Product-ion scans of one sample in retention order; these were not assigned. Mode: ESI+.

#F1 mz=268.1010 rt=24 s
peak(84.0809, 101) / peak(86.0965, 44) / peak(110.0713, 339) / peak(136.0618, 855) / peak(137.0458, 1000) / peak(140.0706, 47) / peak(150.0551, 70) / peak(152.0568, 292) / peak(197.0557, 241) / peak(268.0983, 62)

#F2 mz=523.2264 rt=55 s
peak(70.0654, 42) / peak(72.0809, 14) / peak(84.0445, 16) / peak(86.0967, 21) / peak(116.0705, 18) / peak(140.0684, 17) / peak(253.1521, 105) / peak(293.0626, 1000) / peak(294.0661, 171) / peak(296.1573, 21)

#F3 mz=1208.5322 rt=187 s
peak(126.0220, 294) / peak(209.1329, 131) / peak(227.1437, 119) / peak(319.2419, 212) / peak(337.2522, 491) / peak(338.2560, 104) / peak(462.2671, 1000) / peak(463.2710, 224) / peak(480.2778, 310) / peak(498.2875, 203)

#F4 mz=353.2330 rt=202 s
peak(81.0701, 562) / peak(93.0700, 406) / peak(95.0855, 418) / peak(107.0856, 477) / peak(109.1014, 450) / peak(119.0855, 361) / peak(121.1014, 381) / peak(123.1168, 357) / peak(317.2073, 350) / peak(353.2334, 1000)

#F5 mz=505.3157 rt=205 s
peak(107.0856, 675) / peak(119.0855, 721) / peak(121.1012, 724) / peak(133.1014, 890) / peak(145.1014, 770) / peak(159.1171, 928) / peak(161.1328, 1000) / peak(173.1328, 782) / peak(185.1332, 658) / peak(187.1480, 756)

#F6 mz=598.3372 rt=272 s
peak(146.0602, 56) / peak(162.0550, 1000) / peak(163.0585, 84) / peak(180.1012, 19) / peak(190.0498, 418) / peak(191.0530, 47) / peak(208.0605, 807) / peak(209.0640, 80) / peak(355.2635, 33) / peak(447.3472, 15)

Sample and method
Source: Mus musculus
MS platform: Q Exactive
Study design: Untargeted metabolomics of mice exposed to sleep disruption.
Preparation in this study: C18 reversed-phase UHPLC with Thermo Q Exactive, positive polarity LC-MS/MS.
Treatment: sleep disruption (group not specified)
Strain: C57BL/6N
Method: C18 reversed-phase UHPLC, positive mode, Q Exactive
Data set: ONR MouseStudy
Keywords: Sleep disruption
